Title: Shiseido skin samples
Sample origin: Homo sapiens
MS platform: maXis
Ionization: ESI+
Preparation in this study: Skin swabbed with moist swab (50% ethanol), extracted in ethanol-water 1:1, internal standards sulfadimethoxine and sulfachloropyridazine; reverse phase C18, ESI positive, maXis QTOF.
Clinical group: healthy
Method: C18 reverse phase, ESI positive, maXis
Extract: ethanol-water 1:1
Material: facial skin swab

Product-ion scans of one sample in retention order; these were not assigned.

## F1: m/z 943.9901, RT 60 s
(596.9341, 8)
(627.8911, 6)
(633.8499, 6)
(694.3503, 9)
(809.9118, 9)
(810.9557, 2)
(897.2552, 7)
(943.9971, 100)

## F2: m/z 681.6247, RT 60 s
(115.0070, 13)
(125.0508, 14)
(154.0754, 88)
(173.0477, 30)
(285.9644, 12)
(292.9230, 13)
(437.0143, 12)
(459.0785, 12)
(490.0227, 15)
(491.9054, 16)
(522.9143, 17)
(547.5238, 100)
(548.0281, 18)
(549.5614, 16)
(556.5432, 13)
(557.0302, 11)
(567.1959, 11)
(614.5801, 23)

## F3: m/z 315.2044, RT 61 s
(113.0705, 25)
(131.0850, 19)
(141.0707, 20)
(157.0847, 25)
(207.0310, 24)
(228.1272, 24)
(236.1486, 18)
(247.1053, 18)
(252.1658, 20)
(257.0663, 17)
(281.1272, 17)
(281.1519, 75)
(282.1514, 20)
(295.1660, 17)
(298.1737, 100)
(299.1865, 21)
(299.2016, 19)
(305.9555, 20)

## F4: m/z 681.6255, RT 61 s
(154.0764, 100)
(307.1478, 35)
(324.3909, 30)
(326.2707, 17)
(345.0965, 30)
(399.1463, 18)
(518.7327, 23)
(519.0978, 16)
(547.5305, 29)
(547.6312, 19)
(548.0225, 56)
(548.5273, 55)
(556.7689, 35)
(558.4222, 17)
(614.5690, 32)
(638.7503, 17)
(659.0103, 18)
(677.9910, 33)

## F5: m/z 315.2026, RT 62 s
(92.9901, 14)
(113.0700, 37)
(146.0517, 19)
(149.0625, 51)
(149.1719, 7)
(189.0242, 39)
(201.0899, 28)
(211.2467, 21)
(239.0243, 26)
(255.1688, 29)
(268.0984, 20)
(274.0555, 29)
(281.1533, 89)
(293.1523, 23)
(298.1780, 95)
(315.2014, 100)

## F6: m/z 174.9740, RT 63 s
(116.9711, 40)
(133.0039, 14)
(138.9905, 30)
(151.0316, 31)
(154.0715, 61)
(154.9144, 5)
(158.0021, 52)
(158.0503, 20)
(174.9773, 100)

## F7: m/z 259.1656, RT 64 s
(115.0045, 12)
(129.0563, 15)
(158.1174, 9)
(191.0484, 9)
(200.0094, 14)
(209.0712, 24)
(219.0549, 19)
(219.9936, 13)
(233.0736, 7)
(237.0676, 31)
(240.9950, 8)
(241.1560, 42)
(241.2179, 8)
(242.0400, 8)
(242.0605, 11)
(259.1645, 100)

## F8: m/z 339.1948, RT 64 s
(101.0616, 11)
(120.0828, 11)
(137.1349, 9)
(139.0509, 9)
(144.0844, 7)
(157.0806, 7)
(188.0696, 100)
(189.0775, 18)
(205.0979, 94)
(205.1490, 8)
(205.1695, 17)
(207.0799, 13)
(211.0960, 11)
(251.9095, 8)
(255.1490, 12)
(314.0624, 8)
(321.9773, 9)
(337.1037, 18)

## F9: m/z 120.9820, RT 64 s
(79.0150, 7)
(84.9601, 100)
(102.9469, 6)
(102.9731, 39)
(104.8559, 5)
(120.9803, 40)

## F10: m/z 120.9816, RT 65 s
(84.9604, 95)
(102.9715, 100)
(105.0700, 19)
(120.9807, 53)

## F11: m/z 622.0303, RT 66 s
(84.9553, 5)
(226.9138, 5)
(239.0909, 4)
(269.2869, 4)
(290.9273, 5)
(307.9521, 5)
(330.9472, 5)
(331.9508, 7)
(349.9607, 4)
(393.9683, 6)
(416.9768, 5)
(445.1006, 6)
(477.9913, 6)
(479.0753, 5)
(503.0316, 6)
(520.9471, 5)
(540.0115, 13)
(622.0312, 100)

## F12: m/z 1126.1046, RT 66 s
(143.0753, 7)
(188.0722, 46)
(189.0781, 6)
(205.0983, 100)
(206.0957, 8)
(716.9365, 4)
(734.7943, 6)
(789.9828, 7)
(822.6633, 6)
(862.0983, 6)
(922.0113, 30)
(922.2256, 4)
(990.6841, 4)

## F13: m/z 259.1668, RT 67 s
(149.1292, 7)
(151.0221, 5)
(157.0775, 4)
(158.1175, 8)
(170.9639, 6)
(177.1758, 7)
(183.0563, 4)
(209.0713, 6)
(219.0535, 15)
(219.1816, 7)
(236.0129, 5)
(237.0712, 16)
(237.0971, 8)
(241.0325, 6)
(241.1521, 15)
(259.1668, 100)

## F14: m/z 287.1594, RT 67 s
(95.0838, 12)
(101.0602, 12)
(107.0712, 15)
(184.1127, 19)
(193.0527, 13)
(207.0093, 15)
(223.1435, 45)
(224.1454, 19)
(224.1836, 12)
(225.0290, 21)
(227.0459, 20)
(234.0649, 15)
(241.0187, 12)
(243.0523, 14)
(269.1544, 100)
(270.1188, 14)
(270.1547, 27)
(287.1604, 30)

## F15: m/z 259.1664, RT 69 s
(123.0823, 4)
(133.1060, 2)
(157.0828, 10)
(158.1205, 11)
(163.1109, 4)
(219.0538, 8)
(229.1313, 1)
(236.9218, 1)
(237.0223, 4)
(237.0678, 11)
(240.9011, 3)
(241.1448, 2)
(241.2038, 5)
(257.2465, 7)
(259.1661, 100)

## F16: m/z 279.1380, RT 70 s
(100.9898, 22)
(116.0663, 23)
(136.0740, 51)
(147.0465, 24)
(149.0204, 45)
(166.0878, 23)
(191.0567, 38)
(209.0723, 44)
(219.0498, 37)
(237.0631, 66)
(238.9464, 11)
(249.9397, 24)
(257.9420, 35)
(261.3127, 5)
(279.1339, 100)

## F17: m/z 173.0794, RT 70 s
(115.9733, 6)
(173.0792, 100)

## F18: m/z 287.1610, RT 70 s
(100.1084, 31)
(101.0591, 20)
(145.0906, 26)
(157.1189, 21)
(158.1146, 34)
(183.1354, 29)
(189.1095, 31)
(223.1519, 100)
(228.1247, 22)
(241.1495, 23)
(242.0078, 19)
(251.1405, 22)
(259.0413, 22)
(269.1549, 53)
(270.9113, 26)
(277.0928, 31)
(279.1070, 23)
(287.1597, 28)

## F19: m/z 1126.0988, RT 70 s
(157.0871, 10)
(188.0717, 40)
(189.0742, 16)
(205.0983, 100)
(206.1018, 13)
(227.0768, 5)
(351.9559, 6)
(789.9894, 5)
(922.0131, 40)
(922.2189, 7)
(922.9952, 7)
(950.3230, 6)
(982.4355, 4)

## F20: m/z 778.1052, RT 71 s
(157.0831, 100)
(157.1761, 8)
(158.0896, 9)
(276.8924, 7)
(296.8640, 7)
(392.9227, 5)
(484.9917, 10)
(524.8041, 13)
(545.4467, 11)
(548.8082, 12)
(587.0308, 5)
(605.0345, 5)
(643.1398, 8)
(655.5812, 11)
(693.9868, 7)
(736.0278, 7)

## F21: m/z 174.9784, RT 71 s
(125.0053, 31)
(131.0450, 15)
(134.0239, 14)
(138.9630, 21)
(141.0900, 17)
(154.0749, 25)
(158.9584, 16)
(165.0736, 34)
(174.9766, 100)

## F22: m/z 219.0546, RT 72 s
(105.0008, 9)
(148.0828, 40)
(151.0314, 44)
(158.0809, 32)
(160.1544, 15)
(167.0177, 30)
(184.9714, 48)
(186.0973, 43)
(191.0033, 53)
(199.9573, 43)
(201.0230, 35)
(203.9586, 60)
(204.0642, 28)
(207.0534, 28)
(208.0545, 29)
(219.0554, 100)

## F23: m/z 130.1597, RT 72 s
(86.0958, 11)
(130.1606, 100)

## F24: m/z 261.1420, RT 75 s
(84.0431, 36)
(86.0968, 61)
(132.1030, 100)
(156.0825, 49)
(192.0023, 41)
(198.1122, 78)
(206.1499, 36)
(212.9266, 46)
(223.1521, 68)
(229.1331, 37)
(233.0548, 40)
(237.0627, 94)
(241.0009, 50)
(242.8953, 32)
(243.0843, 39)
(254.9328, 46)

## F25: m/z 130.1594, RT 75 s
(117.0878, 6)
(130.1595, 100)

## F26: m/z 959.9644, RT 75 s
(433.9367, 16)
(527.3281, 4)
(537.0263, 11)
(609.8410, 11)
(611.8333, 21)
(621.9272, 13)
(644.7557, 12)
(677.9803, 8)
(684.2710, 18)
(688.9529, 8)
(746.7401, 8)
(772.9230, 8)
(802.6462, 9)
(831.4211, 12)
(846.9405, 15)
(878.7809, 14)
(958.0035, 35)
(959.9697, 100)

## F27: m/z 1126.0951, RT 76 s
(170.0594, 5)
(188.0694, 33)
(189.0802, 10)
(191.0611, 6)
(205.0985, 100)
(206.0987, 8)
(558.3910, 4)
(922.0042, 41)
(922.1894, 9)
(923.0084, 19)
(991.7366, 4)

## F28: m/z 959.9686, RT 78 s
(129.0585, 7)
(157.0741, 4)
(205.1003, 4)
(299.0989, 5)
(444.9999, 4)
(454.9200, 4)
(457.9805, 5)
(513.7267, 5)
(546.4063, 4)
(600.5743, 4)
(696.8696, 4)
(710.8962, 4)
(752.0224, 4)
(783.3453, 4)
(823.1682, 4)
(855.7596, 4)
(957.9908, 54)
(959.9667, 100)

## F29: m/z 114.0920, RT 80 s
(97.0697, 6)
(114.0915, 100)

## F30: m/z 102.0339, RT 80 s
(84.9593, 100)
(88.0215, 6)
(97.0325, 61)

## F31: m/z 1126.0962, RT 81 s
(146.0807, 4)
(188.0697, 60)
(189.0768, 9)
(205.0972, 100)
(206.1003, 17)
(227.0346, 5)
(922.0123, 33)
(923.0007, 14)
(923.0472, 11)
(924.0115, 4)

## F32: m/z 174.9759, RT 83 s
(124.9980, 51)
(125.0395, 51)
(140.9567, 54)
(156.9720, 100)
(158.0036, 35)
(160.8699, 16)

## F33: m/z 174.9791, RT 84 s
(96.9991, 66)
(97.0706, 94)
(140.0025, 100)
(154.9683, 25)
(157.9993, 23)

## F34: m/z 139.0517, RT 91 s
(84.9610, 23)
(102.9690, 81)
(120.9801, 68)
(135.0501, 19)
(139.0524, 100)

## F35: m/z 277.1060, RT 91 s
(102.0621, 3)
(163.0286, 10)
(164.9277, 10)
(165.0202, 10)
(198.9317, 8)
(199.9598, 10)
(214.9259, 6)
(216.9375, 10)
(218.9424, 9)
(219.0544, 14)
(248.0922, 8)
(250.9333, 12)
(251.0832, 12)
(252.9622, 11)
(275.1660, 11)
(277.1072, 100)

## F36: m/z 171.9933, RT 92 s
(113.0712, 80)
(148.9984, 47)
(150.0133, 47)
(152.9946, 76)
(155.0690, 67)
(163.9649, 100)

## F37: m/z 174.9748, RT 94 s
(129.9742, 13)
(154.0573, 20)
(164.9569, 17)
(173.0734, 20)
(174.9752, 100)

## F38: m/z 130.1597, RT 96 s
(129.9819, 12)
(130.0965, 9)
(130.1612, 100)

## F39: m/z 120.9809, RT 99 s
(84.9599, 100)
(85.1240, 8)
(90.5303, 27)
(97.0287, 23)
(102.9901, 10)

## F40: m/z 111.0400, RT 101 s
(74.9740, 12)
(97.5332, 27)
(98.5116, 100)
(99.5345, 54)
(108.5418, 24)

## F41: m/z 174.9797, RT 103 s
(116.9798, 23)
(118.9663, 23)
(156.9762, 23)
(157.9603, 6)
(158.0012, 24)
(160.0475, 4)
(174.9829, 100)

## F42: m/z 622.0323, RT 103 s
(158.0618, 9)
(255.9267, 6)
(270.9780, 6)
(289.9464, 8)
(310.8394, 7)
(337.0955, 6)
(369.4186, 8)
(391.3802, 8)
(395.0476, 7)
(413.9797, 11)
(439.9026, 7)
(455.9854, 6)
(456.0177, 8)
(475.9939, 12)
(478.0065, 12)
(540.0174, 15)
(542.2765, 8)
(622.0361, 100)

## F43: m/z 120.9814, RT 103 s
(84.9598, 100)
(120.9842, 59)

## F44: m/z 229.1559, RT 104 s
(95.0861, 100)
(95.1007, 47)
(96.0874, 17)
(116.0696, 83)
(123.0793, 36)
(132.1466, 19)
(149.0538, 48)
(166.8653, 53)
(191.9529, 30)

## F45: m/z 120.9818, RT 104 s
(84.9602, 100)
(97.0295, 36)
(102.9709, 74)
(110.9403, 12)
(120.9828, 33)

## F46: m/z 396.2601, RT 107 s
(123.0806, 43)
(151.0983, 21)
(158.1174, 100)
(187.1027, 15)
(194.1227, 17)
(225.0135, 24)
(239.1499, 78)
(240.1567, 18)
(244.9423, 17)
(245.0693, 20)
(263.1441, 18)
(264.1690, 23)
(289.1046, 23)
(310.1819, 17)
(331.1147, 14)
(359.2066, 17)
(366.1939, 18)
(396.2564, 60)

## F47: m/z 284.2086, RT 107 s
(83.0201, 13)
(133.0857, 15)
(151.0461, 10)
(170.9582, 10)
(193.0690, 10)
(195.0715, 12)
(199.1914, 13)
(239.1648, 25)
(240.1529, 17)
(241.0502, 4)
(263.1073, 100)
(264.1049, 25)
(267.1040, 8)
(267.2781, 8)
(268.1255, 11)
(269.1368, 10)

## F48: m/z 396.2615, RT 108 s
(95.0863, 27)
(123.0881, 10)
(130.0463, 10)
(158.1188, 100)
(159.1215, 7)
(193.0749, 7)
(219.0545, 13)
(239.1489, 56)
(240.1524, 18)
(285.0557, 8)
(290.8911, 9)
(339.9021, 9)
(351.1233, 9)
(358.8852, 11)
(361.1319, 10)
(366.8618, 9)
(375.2626, 8)
(377.8804, 17)

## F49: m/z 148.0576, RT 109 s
(95.0255, 19)
(105.0165, 17)
(105.0379, 16)
(117.0384, 34)
(120.0813, 16)
(126.0448, 35)
(130.0074, 12)
(131.0683, 12)
(139.0520, 100)
(145.0195, 9)
(148.0558, 40)

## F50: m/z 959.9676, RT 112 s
(229.9272, 16)
(259.1108, 12)
(321.9477, 15)
(472.9308, 8)
(530.2336, 6)
(581.9258, 7)
(660.0018, 7)
(713.9959, 10)
(780.8509, 15)
(786.3038, 7)
(825.9671, 6)
(901.7906, 8)
(901.9886, 9)
(925.3814, 6)
(943.9799, 9)
(954.4058, 9)
(957.9672, 27)
(959.9748, 100)

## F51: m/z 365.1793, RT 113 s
(192.9789, 5)
(217.1059, 6)
(257.1581, 5)
(259.2123, 5)
(264.1419, 7)
(271.1106, 6)
(306.2471, 4)
(316.9465, 10)
(321.2475, 1)
(326.0108, 4)
(331.2222, 7)
(336.8831, 4)
(365.1783, 100)

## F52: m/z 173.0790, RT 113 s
(84.9585, 10)
(116.0073, 10)
(125.0252, 7)
(125.1318, 3)
(160.9901, 3)
(173.0787, 100)

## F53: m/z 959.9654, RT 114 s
(291.9456, 22)
(319.9414, 21)
(373.1447, 17)
(433.1299, 14)
(518.2823, 26)
(528.1117, 15)
(547.9964, 24)
(633.4406, 14)
(713.7139, 25)
(730.9767, 10)
(825.9780, 12)
(826.9294, 18)
(826.9933, 20)
(829.8220, 19)
(855.3365, 16)
(871.1896, 35)
(957.9883, 47)
(959.9630, 100)

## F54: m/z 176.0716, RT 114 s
(106.9938, 6)
(125.0043, 24)
(141.9626, 7)
(154.0581, 27)
(158.0146, 12)
(158.9663, 12)
(159.0148, 10)
(159.9726, 18)
(160.1110, 16)
(165.0995, 12)
(176.0697, 100)

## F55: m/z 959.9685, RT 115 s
(358.3965, 13)
(361.9694, 14)
(484.8159, 11)
(581.9650, 14)
(705.6821, 13)
(713.9561, 8)
(759.7538, 11)
(782.2922, 16)
(811.1979, 8)
(817.1760, 10)
(872.0353, 13)
(878.5738, 8)
(890.6166, 8)
(901.9950, 11)
(908.6243, 9)
(930.1163, 21)
(950.0007, 9)
(959.9650, 100)

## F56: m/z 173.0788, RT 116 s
(113.0239, 25)
(127.1111, 20)
(133.9807, 19)
(150.0157, 68)
(156.9781, 29)
(173.0771, 100)

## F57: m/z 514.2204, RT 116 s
(110.0734, 64)
(148.0592, 100)
(183.1133, 85)
(199.0579, 27)
(235.0924, 26)
(236.1009, 28)
(295.1250, 42)
(397.1763, 65)
(409.1658, 38)
(409.6845, 24)
(423.6824, 31)
(440.6888, 35)
(461.2190, 26)
(491.2485, 23)
(496.7030, 25)
(505.1975, 27)
(505.7137, 25)
(507.4819, 40)

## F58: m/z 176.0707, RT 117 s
(84.9579, 10)
(115.9722, 16)
(116.0672, 10)
(154.0591, 30)
(156.9615, 12)
(157.0154, 10)
(157.9622, 13)
(158.9692, 12)
(159.9749, 16)
(162.0132, 11)
(165.9728, 8)
(176.0706, 100)

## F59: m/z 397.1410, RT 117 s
(145.0344, 6)
(145.0478, 8)
(175.0275, 17)
(219.0568, 8)
(237.0783, 5)
(239.1504, 6)
(267.1425, 7)
(285.1209, 6)
(299.8918, 8)
(304.0694, 7)
(307.1004, 11)
(323.8548, 6)
(351.1334, 100)
(352.1059, 8)
(352.1344, 18)
(353.1528, 5)
(355.2409, 6)
(395.3096, 7)

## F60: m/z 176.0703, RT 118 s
(128.9275, 8)
(145.0220, 13)
(146.9606, 10)
(149.0056, 8)
(154.0560, 28)
(156.9599, 8)
(158.0012, 14)
(162.0215, 12)
(163.0295, 7)
(164.0312, 8)
(176.0703, 100)

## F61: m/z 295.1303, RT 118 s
(120.0807, 44)
(130.0530, 26)
(136.0727, 16)
(145.0041, 17)
(149.0605, 27)
(161.0309, 17)
(166.0864, 86)
(186.1225, 16)
(211.0923, 27)
(229.0336, 17)
(248.1334, 16)
(248.9278, 14)
(249.1630, 32)
(265.9134, 21)
(278.1083, 43)
(279.0978, 18)
(287.0627, 14)
(295.1334, 100)

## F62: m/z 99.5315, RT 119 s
(81.5202, 81)
(88.0230, 62)
(99.5303, 100)

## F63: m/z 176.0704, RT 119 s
(114.0131, 3)
(123.0808, 3)
(132.0448, 9)
(137.0109, 5)
(140.9669, 5)
(143.9993, 4)
(153.0313, 2)
(154.0560, 16)
(158.1464, 1)
(158.9655, 3)
(159.0793, 5)
(162.0561, 3)
(163.0275, 3)
(163.0646, 2)
(167.0740, 6)
(176.0706, 100)

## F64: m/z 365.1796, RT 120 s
(139.0697, 14)
(158.1201, 11)
(230.1734, 15)
(247.1513, 2)
(249.1588, 8)
(269.9319, 2)
(276.1581, 10)
(277.0953, 7)
(318.0106, 5)
(319.1472, 11)
(320.3903, 2)
(323.1379, 8)
(332.4092, 7)
(341.4120, 8)
(365.1783, 100)

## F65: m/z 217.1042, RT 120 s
(116.0027, 10)
(144.0785, 13)
(156.9605, 8)
(157.0816, 9)
(162.0071, 9)
(181.0592, 6)
(194.0371, 8)
(198.1165, 8)
(209.0697, 5)
(211.0142, 7)
(217.1076, 100)

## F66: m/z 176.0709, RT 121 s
(113.9645, 3)
(117.9362, 2)
(132.0439, 4)
(139.9599, 4)
(141.0497, 7)
(145.0536, 6)
(157.9709, 3)
(157.9999, 5)
(160.0288, 2)
(162.0605, 5)
(163.0263, 3)
(176.0712, 100)

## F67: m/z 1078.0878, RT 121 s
(157.0845, 100)
(158.0868, 7)
(158.1165, 11)
(922.0038, 12)

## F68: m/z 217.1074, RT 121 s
(91.0552, 12)
(94.0751, 16)
(153.9931, 9)
(154.1211, 3)
(157.0829, 10)
(183.1062, 11)
(194.9774, 8)
(217.1060, 100)

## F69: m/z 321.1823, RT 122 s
(91.0561, 8)
(94.0717, 9)
(95.0848, 17)
(104.0601, 7)
(120.0561, 9)
(121.0688, 8)
(136.0763, 26)
(155.0775, 10)
(163.0571, 12)
(169.0842, 7)
(211.0824, 8)
(237.0707, 8)
(300.1417, 7)
(302.1584, 14)
(302.1815, 12)
(303.1895, 11)
(304.1524, 8)
(321.1802, 100)

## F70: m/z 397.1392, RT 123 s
(121.0725, 40)
(162.0063, 17)
(175.0838, 23)
(184.1277, 29)
(187.0303, 25)
(200.1281, 24)
(237.0657, 17)
(245.1217, 27)
(289.1036, 24)
(303.9147, 29)
(304.9201, 22)
(307.1062, 25)
(311.9868, 40)
(351.1370, 100)
(368.2067, 25)
(380.2641, 25)
(389.2021, 22)
(393.8249, 27)

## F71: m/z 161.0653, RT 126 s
(100.9925, 2)
(117.0404, 2)
(126.0435, 10)
(130.0484, 1)
(135.0485, 2)
(137.0186, 1)
(139.0518, 22)
(140.0553, 2)
(148.0578, 5)
(161.0649, 100)

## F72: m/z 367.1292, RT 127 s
(207.0569, 6)
(233.0700, 12)
(251.0810, 8)
(277.0954, 19)
(321.1226, 100)
(322.1257, 11)

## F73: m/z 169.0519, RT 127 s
(138.0293, 53)
(158.9757, 100)
(161.9888, 48)
(169.0502, 91)

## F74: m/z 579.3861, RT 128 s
(234.1858, 27)
(235.1882, 5)
(262.1841, 6)
(280.1911, 100)
(281.1954, 15)
(283.1763, 47)
(284.1804, 4)
(295.1632, 6)
(297.2172, 95)
(298.2210, 12)
(299.2251, 4)
(321.1238, 16)
(579.3860, 78)
